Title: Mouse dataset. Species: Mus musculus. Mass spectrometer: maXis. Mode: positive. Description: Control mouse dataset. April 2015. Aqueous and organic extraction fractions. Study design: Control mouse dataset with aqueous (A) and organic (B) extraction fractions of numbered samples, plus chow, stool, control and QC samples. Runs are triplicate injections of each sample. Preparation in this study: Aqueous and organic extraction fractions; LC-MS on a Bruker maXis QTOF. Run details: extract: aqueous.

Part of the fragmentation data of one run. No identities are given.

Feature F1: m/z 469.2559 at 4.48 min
```
110.071	100
120.080	40
129.102	17
130.086	13
141.101	32
169.096	29
173.128	15
181.107	16
185.165	46
187.143	43
209.103	28
215.138	16
225.097	13
235.114	14
260.116	16
262.140	19
278.124	14
284.124	19
296.134	29
308.169	13
405.199	17
433.193	11
```

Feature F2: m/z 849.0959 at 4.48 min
```
129.102	100
130.047	24
136.075	25
159.092	33
185.164	63
213.159	53
225.158	20
226.120	20
229.092	25
239.100	20
240.135	37
244.132	22
274.119	29
459.149	41
460.148	25
472.229	20
600.208	25
617.224	27
645.224	36
647.021	19
716.268	22
849.097	53
```

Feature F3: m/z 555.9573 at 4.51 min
```
110.070	60
119.047	13
120.080	16
127.083	12
129.103	41
136.076	100
137.081	13
146.062	13
155.082	13
162.078	17
169.132	25
195.113	16
197.130	13
201.120	14
226.119	24
227.104	19
233.095	12
240.133	13
244.090	17
252.109	12
328.156	13
554.241	55
```

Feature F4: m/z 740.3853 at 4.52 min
```
115.085	29
129.102	100
132.103	41
136.075	73
143.118	33
183.149	68
185.093	31
189.122	88
200.140	28
211.144	57
226.116	30
228.133	28
240.134	32
257.122	54
258.111	35
268.167	29
399.263	47
462.271	30
601.628	27
607.321	27
719.872	28
728.364	31
```

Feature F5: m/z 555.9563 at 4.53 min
```
110.070	38
119.049	18
120.080	22
129.102	40
130.103	10
136.075	100
162.074	10
169.132	27
183.112	11
185.164	13
188.071	10
197.127	13
213.085	11
215.140	15
226.119	14
233.095	11
244.091	13
328.223	14
356.144	12
465.217	10
536.226	10
554.246	36
```

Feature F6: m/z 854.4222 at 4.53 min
```
129.102	70
136.074	31
216.136	32
229.112	44
230.113	39
258.110	90
293.111	30
312.155	38
329.187	36
339.162	32
340.150	30
341.159	31
357.176	100
358.177	45
438.232	29
568.255	41
583.265	62
586.299	37
845.928	28
846.414	36
852.407	32
854.423	59
```

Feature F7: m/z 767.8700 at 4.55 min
```
104.054	27
120.080	61
129.103	74
136.078	43
173.128	25
183.150	24
185.091	26
185.166	38
200.136	29
201.120	24
215.138	30
229.153	27
235.106	88
240.131	26
263.103	100
376.188	25
418.241	23
459.217	28
477.236	36
628.374	86
757.412	33
767.870	27
```

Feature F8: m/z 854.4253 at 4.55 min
```
110.069	38
129.102	70
183.150	49
185.166	64
201.122	72
212.102	43
229.113	43
230.111	53
240.094	47
244.092	53
258.107	70
339.167	36
342.211	39
357.179	100
358.162	40
455.184	40
573.253	47
583.264	65
845.415	39
851.395	58
852.890	36
854.436	58
```

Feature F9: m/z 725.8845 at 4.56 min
```
110.069	39
120.080	29
129.102	75
130.049	37
141.100	32
147.076	27
155.076	24
159.087	30
169.097	56
185.090	28
226.118	28
240.134	100
310.135	33
325.225	25
359.172	26
406.202	24
463.225	41
481.273	26
521.789	37
522.287	36
562.294	29
725.876	46
```

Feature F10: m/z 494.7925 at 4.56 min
```
110.071	22
120.081	100
129.102	93
136.075	45
141.101	16
143.118	23
159.089	37
166.086	29
167.089	16
173.093	18
185.164	34
186.124	20
188.071	21
197.129	18
199.109	16
201.127	28
215.138	16
226.154	20
240.135	16
242.187	19
276.138	16
298.174	16
```

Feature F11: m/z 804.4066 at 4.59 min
```
120.080	17
129.102	58
136.075	15
159.090	16
173.127	14
175.118	26
185.164	100
187.081	13
202.083	14
213.162	44
219.111	13
244.128	25
258.112	15
258.137	13
271.062	18
300.194	14
488.280	13
621.837	14
708.824	15
745.386	17
801.415	19
804.412	69
```

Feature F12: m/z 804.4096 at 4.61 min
```
120.081	18
129.101	64
159.091	28
175.119	21
185.164	100
186.122	20
186.167	23
213.160	43
226.119	21
244.130	15
271.059	13
313.149	15
372.200	15
389.133	15
488.280	23
515.765	16
558.284	14
745.381	24
746.387	16
765.882	13
779.638	18
804.410	79
```

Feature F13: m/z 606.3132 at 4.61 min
```
125.070	14
129.102	12
130.063	8
136.075	81
159.091	20
171.149	100
172.151	9
175.119	8
199.144	70
233.128	8
256.143	24
284.138	12
288.134	8
385.185	9
425.715	39
426.215	26
426.711	8
466.237	9
507.244	16
507.746	11
567.286	34
568.296	11
```

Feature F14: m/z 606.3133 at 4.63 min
```
125.071	16
129.104	9
130.064	8
136.076	100
137.078	10
159.091	24
171.149	70
172.150	11
199.144	52
200.146	11
233.128	9
256.144	26
261.124	8
284.139	16
404.224	9
425.714	45
426.214	21
507.245	17
507.744	13
567.284	30
568.288	8
590.302	8
```

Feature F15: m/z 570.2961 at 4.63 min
```
110.071	44
120.081	18
129.103	39
136.075	12
143.117	14
147.077	44
159.091	14
171.111	10
175.118	14
201.123	10
223.154	15
244.131	12
251.151	14
252.110	10
365.138	18
366.120	19
383.149	100
384.152	24
393.188	10
468.239	12
496.233	32
497.234	11
```

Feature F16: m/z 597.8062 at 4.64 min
```
110.071	34
120.080	58
129.102	52
136.076	44
155.080	27
157.097	42
159.091	49
167.080	62
183.145	23
185.092	100
185.129	51
185.163	28
197.126	27
211.142	32
213.087	33
226.151	24
240.133	22
266.148	73
284.160	60
285.162	22
298.215	35
363.195	24
```

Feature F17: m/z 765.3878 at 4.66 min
```
129.101	45
136.073	30
148.060	11
159.092	13
171.149	31
185.164	36
199.143	16
213.160	12
242.151	17
256.144	21
261.139	25
284.138	56
285.138	13
289.119	15
306.144	33
385.186	18
403.197	100
404.201	25
459.261	12
507.740	17
566.259	35
567.264	18
```

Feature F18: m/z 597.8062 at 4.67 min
```
110.070	47
120.081	53
129.101	100
130.050	53
136.076	91
155.084	25
157.097	31
157.133	40
159.092	26
167.081	41
183.148	25
185.091	79
185.127	81
207.126	25
227.102	31
235.118	25
240.135	26
243.136	25
266.149	26
284.126	27
284.159	40
298.212	50
```

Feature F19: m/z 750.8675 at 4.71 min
```
110.072	15
129.102	10
136.075	10
156.076	38
159.074	10
173.127	100
174.087	11
174.131	10
185.089	10
201.123	48
202.083	29
245.128	19
269.158	15
270.145	12
289.115	22
315.126	13
340.197	31
358.209	13
429.251	13
604.227	10
697.398	30
698.394	12
```

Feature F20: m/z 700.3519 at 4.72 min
```
110.069	100
120.080	71
129.102	67
132.080	35
136.074	64
159.087	30
169.096	45
173.127	54
185.166	54
197.129	34
199.104	38
213.158	50
227.105	42
241.088	31
244.087	44
244.164	29
296.199	33
458.242	30
538.280	33
593.335	31
688.378	29
700.347	32
```

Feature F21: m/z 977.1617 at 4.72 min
```
115.086	17
129.103	41
136.075	18
179.048	17
185.088	19
185.165	17
204.087	16
226.116	22
300.190	18
377.173	17
596.206	18
663.020	16
798.397	17
841.468	19
843.446	20
866.784	19
867.101	17
885.471	24
933.789	26
974.484	17
975.478	19
977.166	100
```

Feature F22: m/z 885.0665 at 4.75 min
```
120.080	37
129.068	36
129.101	54
173.130	46
212.137	47
240.098	40
256.143	31
259.105	31
284.140	53
298.123	33
315.143	55
323.172	83
422.239	73
564.265	37
569.298	32
634.824	71
635.331	50
635.821	42
683.287	43
685.268	41
700.345	100
701.345	47
```

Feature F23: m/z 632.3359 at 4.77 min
```
110.071	26
115.087	19
120.082	23
129.102	89
132.078	19
136.075	31
159.092	100
173.127	39
183.111	23
201.123	21
216.113	26
226.155	23
240.135	35
244.107	46
258.143	22
345.156	38
358.177	21
375.198	29
407.226	22
408.232	21
416.226	27
632.338	23
```

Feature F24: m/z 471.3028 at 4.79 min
```
110.072	50
120.080	27
129.102	100
132.103	42
136.075	25
145.060	36
159.092	24
164.105	35
169.133	23
173.127	23
183.111	25
185.093	23
187.144	34
201.123	23
215.142	26
224.177	22
233.151	32
250.086	28
254.153	25
270.177	34
324.188	29
400.259	28
```

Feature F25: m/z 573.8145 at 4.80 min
```
102.052	23
110.072	40
120.079	38
126.055	23
129.101	83
144.066	23
169.095	24
169.132	29
187.140	31
197.127	25
201.122	32
209.091	24
211.147	23
219.137	24
240.134	31
320.185	30
517.273	24
517.778	48
518.223	24
554.245	38
555.243	25
573.819	100
```

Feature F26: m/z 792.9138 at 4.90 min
```
126.021	49
319.242	11
337.249	33
338.257	12
355.263	30
373.271	9
462.265	76
463.267	23
464.271	12
480.275	100
481.275	25
482.274	11
498.289	13
500.212	46
501.217	14
502.256	9
518.223	47
519.226	12
520.268	9
536.230	31
538.277	28
643.237	10
```

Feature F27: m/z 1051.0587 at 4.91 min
```
126.021	12
208.061	9
337.251	15
355.260	11
462.265	30
463.268	13
480.276	100
481.280	33
482.278	12
498.286	10
502.258	10
516.293	7
518.221	7
520.265	20
538.278	79
539.279	22
979.480	13
997.491	19
998.487	8
999.493	7
1015.502	8
1016.504	9
```

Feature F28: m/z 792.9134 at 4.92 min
```
126.021	46
159.117	12
319.241	10
337.251	39
338.256	12
355.262	14
356.268	10
462.264	63
463.267	18
464.260	10
480.275	100
481.277	32
482.278	11
500.213	43
501.214	18
518.222	55
519.224	14
536.234	33
537.233	13
538.279	23
643.234	12
661.247	10
```

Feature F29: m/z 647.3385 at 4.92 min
```
120.075	18
157.097	41
159.090	64
167.080	100
185.090	80
186.095	17
197.130	17
256.165	24
258.160	18
266.150	82
267.149	22
284.161	70
314.202	18
340.141	28
372.172	21
397.164	21
413.235	19
426.251	18
442.242	32
470.235	36
505.766	18
647.337	37
```

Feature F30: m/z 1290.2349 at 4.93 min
```
126.022	5
337.254	5
462.265	23
463.266	4
480.275	100
481.279	28
482.275	10
498.288	17
499.288	6
516.295	9
517.298	4
647.337	3
1031.583	19
1032.589	9
1033.584	4
```

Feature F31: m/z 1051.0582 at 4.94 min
```
126.022	13
319.240	5
337.248	12
355.262	7
462.266	35
463.267	11
480.276	100
481.279	30
482.278	10
498.284	7
500.208	9
502.256	10
518.227	6
520.266	18
521.270	5
538.278	88
539.279	19
979.465	7
997.489	11
998.490	10
999.489	6
1015.505	9
```

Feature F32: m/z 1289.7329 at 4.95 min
```
126.020	6
337.251	5
355.261	4
462.266	23
463.271	8
464.268	4
480.276	100
481.278	28
482.276	9
498.285	18
499.288	5
516.294	8
517.299	4
1031.583	20
1032.589	9
1033.585	4
1034.587	4
```

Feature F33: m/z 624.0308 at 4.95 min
```
477.988	4
540.005	11
558.015	3
622.029	100
```

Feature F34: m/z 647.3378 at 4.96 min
```
120.079	24
157.096	27
159.091	47
167.080	100
168.085	27
169.090	24
185.092	76
187.114	22
215.140	19
254.151	21
266.149	75
267.153	22
284.160	31
317.142	22
412.718	33
413.228	18
426.245	30
442.237	20
469.313	23
470.240	35
494.217	36
511.235	21
```

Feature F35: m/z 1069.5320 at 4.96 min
```
462.265	54
463.270	18
480.271	77
481.275	31
500.213	91
501.208	25
502.204	21
502.257	18
518.221	34
520.264	26
536.229	28
538.280	40
539.283	21
767.862	19
979.486	72
980.490	29
997.494	100
998.496	81
999.498	55
1000.503	19
1015.486	48
1016.493	23
```

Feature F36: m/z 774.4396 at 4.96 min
```
126.022	33
159.115	4
161.132	4
208.063	5
319.242	7
337.251	25
338.254	7
355.262	15
356.264	6
450.267	3
462.265	50
463.267	17
464.266	4
480.276	100
481.279	33
482.276	11
498.286	10
499.289	4
```

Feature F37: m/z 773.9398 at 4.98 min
```
126.021	35
159.115	4
161.132	4
208.063	4
319.240	5
337.251	24
338.255	6
355.261	16
356.266	6
462.265	52
463.268	19
464.267	5
480.276	100
481.278	32
482.277	9
498.285	10
499.290	3
```

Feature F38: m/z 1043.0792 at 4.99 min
```
126.021	16
148.005	6
337.253	11
355.265	10
462.265	37
463.269	12
480.276	100
481.279	39
482.279	14
498.283	21
499.288	6
502.260	12
503.253	7
516.297	6
520.268	24
521.267	6
538.278	98
539.281	32
540.276	7
997.495	6
1031.586	7
1032.587	6
```

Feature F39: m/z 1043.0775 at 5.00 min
```
126.021	11
148.003	6
337.248	7
338.259	5
355.262	5
462.265	30
463.267	10
464.268	5
480.275	100
481.277	36
482.279	13
498.284	20
499.288	5
502.254	12
516.295	6
520.268	11
521.272	10
538.277	80
539.281	27
540.281	9
1031.585	6
1032.588	5
```

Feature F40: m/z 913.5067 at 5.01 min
```
126.020	28
159.096	32
256.128	33
276.134	35
327.204	50
338.254	37
355.199	66
355.259	27
356.199	36
398.241	29
426.237	73
427.237	28
462.267	31
480.278	80
539.313	43
540.322	36
630.320	83
631.324	80
638.384	40
639.382	47
709.409	61
913.508	100
```

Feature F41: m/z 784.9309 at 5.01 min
```
126.021	41
148.003	35
208.063	10
319.239	8
337.251	20
338.259	10
355.261	17
462.264	50
463.267	20
464.266	11
480.276	84
481.279	28
482.277	12
484.242	18
498.281	14
502.258	34
503.259	8
520.268	46
521.269	13
538.277	100
539.280	28
540.274	13
```

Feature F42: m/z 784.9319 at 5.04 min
```
126.021	33
148.003	32
319.239	12
337.250	21
355.262	16
356.263	11
450.271	9
462.265	63
463.268	23
480.276	93
481.278	26
482.278	11
484.245	14
498.289	12
499.295	9
502.255	45
503.263	12
520.269	47
521.265	16
538.277	100
539.285	33
540.280	9
```

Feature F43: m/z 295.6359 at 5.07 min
```
106.949	8
119.089	15
131.081	14
136.035	8
147.084	9
163.969	100
172.047	8
176.984	8
181.977	71
183.112	13
185.127	11
197.115	13
197.142	13
199.990	29
211.147	13
213.178	8
215.124	11
227.134	11
233.116	8
260.110	8
268.228	10
278.116	8
```

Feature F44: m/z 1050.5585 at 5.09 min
```
126.020	14
148.004	15
335.237	11
337.248	10
411.246	13
460.250	9
462.263	43
463.263	14
478.262	16
480.275	61
481.280	30
482.276	9
484.244	12
496.268	18
498.285	13
502.254	21
514.276	9
520.268	27
536.263	100
537.265	37
538.278	100
539.280	29
```

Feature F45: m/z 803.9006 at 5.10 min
```
126.021	54
129.102	19
148.005	27
213.163	21
217.158	18
337.249	33
355.261	40
450.268	28
460.247	28
462.266	55
478.268	20
480.277	100
481.279	37
502.261	27
516.176	25
518.212	24
520.264	17
536.265	31
538.275	27
545.248	17
552.237	19
558.252	23
```

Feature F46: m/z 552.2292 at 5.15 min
```
110.070	6
120.082	4
129.104	3
141.100	3
148.006	3
169.099	3
185.162	3
187.144	5
209.103	2
226.150	2
241.155	2
284.122	2
314.210	2
516.204	4
518.235	4
524.239	2
534.220	14
535.222	4
536.231	9
537.239	3
550.189	3
552.228	100
```

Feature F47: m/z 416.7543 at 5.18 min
```
116.068	20
120.079	100
129.103	51
157.099	33
165.108	16
171.114	34
175.118	16
177.101	80
205.100	21
228.132	17
229.152	21
262.154	17
271.177	57
272.177	21
287.145	40
288.162	19
344.168	24
345.167	20
362.184	21
379.212	32
380.215	29
415.220	19
```

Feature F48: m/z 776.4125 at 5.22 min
```
110.070	26
120.080	48
129.100	33
159.093	20
185.165	100
186.165	16
187.143	23
201.130	18
213.162	24
279.172	17
284.122	18
296.136	18
314.205	29
335.236	29
478.263	18
496.268	16
497.277	15
607.650	37
607.981	16
647.849	19
648.089	26
648.340	25
```

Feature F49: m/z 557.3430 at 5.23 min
```
126.021	36
129.103	42
143.120	38
171.114	65
173.127	34
242.130	29
243.150	29
254.120	46
284.195	37
335.231	47
504.216	56
519.725	29
522.222	71
537.229	33
538.238	37
540.237	40
542.199	48
545.726	29
549.228	37
552.229	79
554.238	75
555.238	100
```

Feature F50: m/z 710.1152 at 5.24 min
```
102.053	43
110.069	44
120.076	43
129.101	82
132.102	73
136.076	33
158.090	27
159.089	58
166.061	72
186.089	31
187.073	28
203.138	94
220.108	29
223.104	28
237.134	100
244.098	43
251.153	47
269.121	32
350.215	57
505.280	29
518.768	29
552.229	28
```

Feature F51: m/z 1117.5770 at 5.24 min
```
110.071	41
129.102	45
130.109	35
237.137	61
315.123	40
335.237	37
460.259	49
462.264	32
478.263	60
496.270	65
518.261	41
537.276	33
755.888	39
756.375	44
780.902	32
781.390	52
878.786	32
879.116	49
946.155	74
946.487	100
946.825	60
947.154	66
```

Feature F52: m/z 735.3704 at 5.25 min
```
120.081	33
129.101	60
136.075	54
145.099	32
159.113	100
169.092	24
171.113	31
183.149	28
187.109	49
199.109	28
199.149	33
200.104	25
226.154	42
251.103	31
256.128	26
322.657	30
340.185	27
375.207	25
496.279	33
547.762	30
552.233	40
559.298	36
```

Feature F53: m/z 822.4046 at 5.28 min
```
110.071	76
129.100	41
155.086	41
169.093	50
173.130	33
174.059	55
185.169	47
223.154	47
244.132	32
245.081	62
246.077	31
279.136	36
297.145	34
356.196	40
410.206	31
478.265	35
567.817	43
600.235	32
663.340	38
725.381	31
777.415	33
822.409	100
```

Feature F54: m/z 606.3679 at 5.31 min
```
129.103	100
130.098	26
143.117	28
169.098	32
183.153	33
201.123	32
214.115	76
216.095	25
226.086	29
240.134	30
243.111	28
260.194	51
280.166	25
325.153	25
339.238	31
471.332	29
526.749	28
527.751	29
550.189	49
552.229	29
557.358	30
568.190	43
```

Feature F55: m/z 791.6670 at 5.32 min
```
110.070	23
129.102	63
159.090	35
166.062	53
173.093	19
186.123	18
187.068	25
209.139	32
220.107	29
223.152	20
226.157	18
237.134	100
238.137	18
240.134	20
251.150	24
345.226	22
350.220	26
518.768	17
529.345	24
766.376	18
772.431	68
773.435	24
```

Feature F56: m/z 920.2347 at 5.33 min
```
129.101	27
166.060	39
209.139	23
220.110	22
237.133	100
345.224	32
350.217	44
496.267	39
529.347	41
554.807	20
568.809	22
715.403	34
716.415	21
764.728	21
772.427	74
773.431	25
791.419	25
791.669	46
791.916	37
792.169	22
798.074	21
871.484	20
```

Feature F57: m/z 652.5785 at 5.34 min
```
110.070	64
120.079	46
129.102	65
136.074	39
141.101	38
157.100	41
159.089	72
159.111	54
167.084	55
171.112	40
185.092	69
284.158	58
442.243	56
470.241	39
481.202	40
489.226	47
534.201	45
550.198	72
552.198	64
568.197	74
570.198	100
572.203	47
```

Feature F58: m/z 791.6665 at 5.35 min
```
110.072	24
129.102	59
159.091	52
166.061	67
187.071	18
209.137	32
220.106	42
223.156	23
237.134	100
240.134	19
251.150	22
288.125	19
345.225	18
350.219	34
454.253	18
483.255	20
529.344	24
566.302	24
715.403	23
766.370	18
772.425	81
773.426	31
```

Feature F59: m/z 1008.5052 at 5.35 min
```
174.060	18
213.087	22
258.146	23
289.085	34
346.107	91
348.106	13
431.192	53
459.191	88
460.193	24
461.184	13
480.268	15
496.277	27
558.260	26
623.840	17
657.361	13
729.378	34
729.892	26
730.369	25
778.917	17
778.925	14
962.487	13
1008.500	100
```

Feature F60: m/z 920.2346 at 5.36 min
```
110.071	33
129.102	24
159.090	29
166.060	43
220.109	18
237.134	100
244.090	25
317.119	18
346.222	22
350.217	40
478.266	19
529.339	22
554.304	27
568.310	19
683.385	19
715.399	18
765.712	28
772.430	52
773.432	23
791.422	18
791.673	40
791.917	33
```

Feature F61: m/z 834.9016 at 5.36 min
```
130.065	17
147.078	9
159.092	24
242.115	11
256.144	34
284.139	68
316.128	10
333.156	30
400.199	10
412.197	9
428.193	12
430.210	100
431.210	20
470.149	9
582.268	9
583.234	11
600.260	13
616.283	9
628.290	12
682.297	11
699.329	26
812.405	19
```

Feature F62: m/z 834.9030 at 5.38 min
```
130.063	9
147.077	18
159.091	26
185.164	11
256.143	28
284.139	47
316.127	13
333.153	23
400.196	13
416.136	11
430.208	100
431.212	19
470.156	11
583.238	15
600.262	9
616.286	11
671.331	11
682.297	15
699.330	20
700.327	9
711.328	10
812.408	19
```

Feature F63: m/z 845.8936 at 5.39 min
```
120.079	38
129.103	42
130.062	27
141.103	26
147.077	30
159.090	39
185.166	55
187.108	21
213.086	19
213.159	37
256.147	34
284.138	59
285.143	25
333.157	26
430.209	100
452.191	25
616.279	30
641.346	22
699.327	28
784.421	20
812.393	31
845.896	29
```
